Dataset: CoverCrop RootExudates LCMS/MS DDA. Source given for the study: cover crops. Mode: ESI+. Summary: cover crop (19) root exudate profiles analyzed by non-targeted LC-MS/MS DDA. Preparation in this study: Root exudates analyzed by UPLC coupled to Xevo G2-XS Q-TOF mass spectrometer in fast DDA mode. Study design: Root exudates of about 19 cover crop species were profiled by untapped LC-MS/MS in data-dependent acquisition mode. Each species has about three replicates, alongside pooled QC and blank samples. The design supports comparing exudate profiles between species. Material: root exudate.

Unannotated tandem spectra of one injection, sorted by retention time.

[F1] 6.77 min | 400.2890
112.1101 -- 100
112.1180 -- 52
113.1174 -- 5
149.0282 -- 6
172.1184 -- 5
245.1932 -- 11
289.2169 -- 33
289.2324 -- 16
290.2185 -- 9
359.2021 -- 12
359.2203 -- 59
360.2104 -- 7
360.2285 -- 8
400.2852 -- 6

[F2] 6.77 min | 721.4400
205.1633 -- 11
221.1953 -- 10
249.1603 -- 12
451.3259 -- 11
452.3312 -- 11
469.3270 -- 15
470.3360 -- 15
583.3723 -- 20
601.3731 -- 100
602.3773 -- 35
619.3808 -- 54
619.4055 -- 25
620.3865 -- 19
680.2805 -- 49

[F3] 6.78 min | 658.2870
173.0616 -- 35
347.1881 -- 15
415.2118 -- 13
427.2106 -- 10
493.2558 -- 25
493.2771 -- 6
494.2617 -- 8
521.2542 -- 100
522.2599 -- 32

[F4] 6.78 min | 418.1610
79.0591 -- 9
91.0603 -- 7
106.0632 -- 11
116.0530 -- 10
123.1263 -- 6
134.0528 -- 19
134.0623 -- 100
134.0694 -- 22
152.0754 -- 6
161.1075 -- 7
179.9709 -- 11
201.0122 -- 6
251.1402 -- 6
294.2533 -- 17

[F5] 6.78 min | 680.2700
173.0632 -- 3
195.0440 -- 4
332.0938 -- 40
371.1765 -- 3
371.1912 -- 5
517.2533 -- 15
517.2735 -- 6
518.2710 -- 3
543.2179 -- 3
543.2460 -- 13
544.2682 -- 5
553.2672 -- 3
662.3482 -- 3
680.2783 -- 100

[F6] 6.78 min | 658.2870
159.0785 -- 3
173.0587 -- 20
347.1887 -- 12
373.2047 -- 3
415.2100 -- 7
427.1955 -- 3
427.2162 -- 15
463.0656 -- 4
493.2547 -- 16
494.2592 -- 4
521.2554 -- 100
522.2581 -- 17
522.2769 -- 6

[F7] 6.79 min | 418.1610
57.0754 -- 10
91.0554 -- 9
112.1141 -- 7
116.0513 -- 15
134.0609 -- 100
135.0641 -- 10
142.1293 -- 8
184.1280 -- 9
184.1702 -- 10
291.1655 -- 8
331.1847 -- 8
377.1747 -- 8
377.2065 -- 11
404.0862 -- 10

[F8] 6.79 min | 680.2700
119.0879 -- 4
170.0940 -- 3
195.0389 -- 3
205.0906 -- 4
279.2059 -- 4
332.0903 -- 39
333.0968 -- 9
411.7622 -- 4
517.2408 -- 5
543.2371 -- 16
544.2532 -- 6
561.3720 -- 4
654.7972 -- 6
680.2792 -- 100

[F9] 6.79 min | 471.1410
149.0242 -- 100
150.0285 -- 6
161.0580 -- 3
161.0660 -- 4
189.0523 -- 5
207.0671 -- 51
208.0714 -- 5
265.1067 -- 38
266.1125 -- 7

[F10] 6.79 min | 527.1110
149.0254 -- 100
223.1045 -- 67
265.1114 -- 88
266.1093 -- 44
266.1190 -- 65
293.7370 -- 42
310.1657 -- 62
366.2395 -- 55
428.7452 -- 61
439.1488 -- 68
486.2169 -- 46
486.2971 -- 50
487.2996 -- 60
497.3450 -- 57

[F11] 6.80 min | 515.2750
120.0823 -- 61
139.0834 -- 63
202.1073 -- 80
209.1170 -- 59
212.8917 -- 76
253.1440 -- 76
282.1873 -- 59
298.0281 -- 91
337.2034 -- 86
381.3020 -- 63
387.2103 -- 100
416.2423 -- 64
461.2821 -- 61
497.2975 -- 86

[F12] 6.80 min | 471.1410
107.0585 -- 3
149.0238 -- 100
189.0545 -- 4
207.0665 -- 44
208.0704 -- 3
265.1081 -- 32

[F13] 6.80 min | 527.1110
133.0878 -- 25
202.0533 -- 26
207.0674 -- 35
208.1499 -- 44
228.0848 -- 25
229.0752 -- 27
235.2517 -- 34
265.1129 -- 100
266.1109 -- 55
450.0787 -- 40
458.0316 -- 30
487.3014 -- 35
487.3251 -- 32
498.2682 -- 39

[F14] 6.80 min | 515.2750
173.0652 -- 46
330.2629 -- 49
333.1362 -- 71
335.1836 -- 47
340.2640 -- 45
358.1955 -- 47
387.2036 -- 55
387.2207 -- 100
416.2214 -- 56
456.2951 -- 53
458.6762 -- 94
475.1103 -- 46
475.2448 -- 51
497.2503 -- 46

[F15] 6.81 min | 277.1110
93.0683 -- 40
111.0799 -- 52
129.0679 -- 43
149.0239 -- 52
149.9064 -- 43
149.9237 -- 46
151.9328 -- 43
152.0363 -- 80
161.1025 -- 100
173.0569 -- 68
189.0975 -- 43
195.0530 -- 46
201.0490 -- 99
235.0827 -- 44

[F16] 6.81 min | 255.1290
95.0886 -- 34
109.0999 -- 100
109.1077 -- 80
111.0821 -- 77
123.1188 -- 30
125.0970 -- 37
135.1195 -- 43
139.0779 -- 66
149.1327 -- 88
149.1409 -- 42
151.1492 -- 31
167.1430 -- 60
195.1399 -- 35
227.1678 -- 44

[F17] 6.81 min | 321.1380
97.0409 -- 31
107.0860 -- 58
108.0875 -- 35
117.0781 -- 42
119.0828 -- 32
133.1033 -- 35
143.0870 -- 41
149.0797 -- 31
167.0381 -- 44
169.1108 -- 44
177.0886 -- 30
205.1249 -- 29
225.0737 -- 37
263.1618 -- 100

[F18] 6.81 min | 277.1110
107.0558 -- 49
123.0786 -- 40
133.1041 -- 40
135.0679 -- 37
137.1047 -- 63
173.0490 -- 34
183.0371 -- 31
185.1252 -- 36
189.1001 -- 42
201.0430 -- 100
204.0862 -- 35
205.0609 -- 35
249.0939 -- 31
263.1703 -- 58

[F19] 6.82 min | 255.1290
95.0867 -- 23
107.0854 -- 32
109.1025 -- 100
111.0813 -- 49
119.0866 -- 25
121.1034 -- 23
125.0999 -- 32
135.0821 -- 18
137.0967 -- 25
139.0786 -- 33
149.1345 -- 65
151.1491 -- 27
167.1466 -- 39
195.1413 -- 19

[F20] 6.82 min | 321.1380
97.0419 -- 66
123.1147 -- 58
133.1046 -- 80
135.1217 -- 51
151.1116 -- 57
171.1128 -- 54
186.1476 -- 66
201.0945 -- 65
225.0653 -- 53
257.2355 -- 79
263.1551 -- 100
263.1659 -- 51
278.1053 -- 68
304.2011 -- 83

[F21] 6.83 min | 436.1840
148.0365 -- 80
174.0157 -- 11
211.1286 -- 9
236.0821 -- 10
255.1415 -- 9
282.0945 -- 9
285.1829 -- 13
311.1575 -- 9
392.1826 -- 43
394.2066 -- 20
395.2140 -- 16
418.1885 -- 30
418.2021 -- 100
419.1980 -- 28

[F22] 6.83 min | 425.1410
112.1134 -- 100
121.0689 -- 47
215.1330 -- 91
248.2341 -- 60
267.2132 -- 48
268.2074 -- 73
285.2315 -- 82
286.2231 -- 79
325.1659 -- 55
339.2057 -- 61
350.2303 -- 51
385.1996 -- 49
408.2160 -- 49
408.2546 -- 47

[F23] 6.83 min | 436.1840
148.0392 -- 77
174.0170 -- 9
285.1864 -- 16
311.1651 -- 13
337.1862 -- 10
372.6838 -- 9
392.1910 -- 39
393.2087 -- 10
394.2013 -- 17
396.1674 -- 11
396.1907 -- 14
418.1999 -- 100
419.1963 -- 13
419.2130 -- 24

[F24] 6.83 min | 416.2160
138.0553 -- 22
152.0370 -- 100
166.0867 -- 19
170.0458 -- 48
173.1330 -- 42
192.1052 -- 21
201.1655 -- 53
210.1126 -- 53
227.1796 -- 35
229.1957 -- 24
237.1646 -- 30
326.2080 -- 18
336.2087 -- 18
375.2233 -- 22

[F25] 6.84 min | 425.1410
123.0468 -- 63
125.0939 -- 44
171.1154 -- 47
215.1468 -- 64
261.0606 -- 82
267.1735 -- 43
268.2091 -- 44
286.2236 -- 49
327.1307 -- 65
339.2053 -- 75
365.2377 -- 56
385.2009 -- 82
408.2406 -- 46
425.1444 -- 100

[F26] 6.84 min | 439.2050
126.1289 -- 13
143.0863 -- 14
145.1028 -- 12
163.1143 -- 15
172.0880 -- 14
189.1332 -- 14
193.0353 -- 12
221.1420 -- 12
232.1097 -- 10
357.2089 -- 10
361.2581 -- 10
393.2076 -- 11
395.2043 -- 100
395.2293 -- 21

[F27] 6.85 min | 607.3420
133.0974 -- 40
189.1626 -- 19
189.1718 -- 24
231.1677 -- 16
249.1854 -- 100
249.1955 -- 33
250.1959 -- 41
384.7088 -- 17
409.6913 -- 15
431.3100 -- 20
468.3306 -- 18
486.3496 -- 22
545.2496 -- 17
607.3391 -- 96

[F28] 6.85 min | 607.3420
119.0956 -- 17
146.0247 -- 16
147.1188 -- 12
153.0964 -- 13
167.1127 -- 13
189.1670 -- 32
231.1704 -- 19
249.1860 -- 100
250.1863 -- 16
293.2430 -- 13
369.2551 -- 12
429.7429 -- 13
546.1504 -- 15
589.4023 -- 14

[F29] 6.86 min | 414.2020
138.0591 -- 6
164.0735 -- 17
169.1031 -- 7
173.1329 -- 100
174.1355 -- 5
225.1639 -- 10
225.1717 -- 4
284.1653 -- 5
298.0505 -- 7
342.2093 -- 25
356.0871 -- 4
373.2018 -- 9
386.2339 -- 21
387.2407 -- 6

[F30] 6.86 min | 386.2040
112.0379 -- 11
164.0799 -- 10
169.0980 -- 12
173.1303 -- 100
173.1394 -- 52
174.1371 -- 15
213.1656 -- 15
225.1663 -- 24
284.1632 -- 11
314.2086 -- 12
324.2075 -- 11
342.2052 -- 37
343.2055 -- 12
350.2300 -- 13
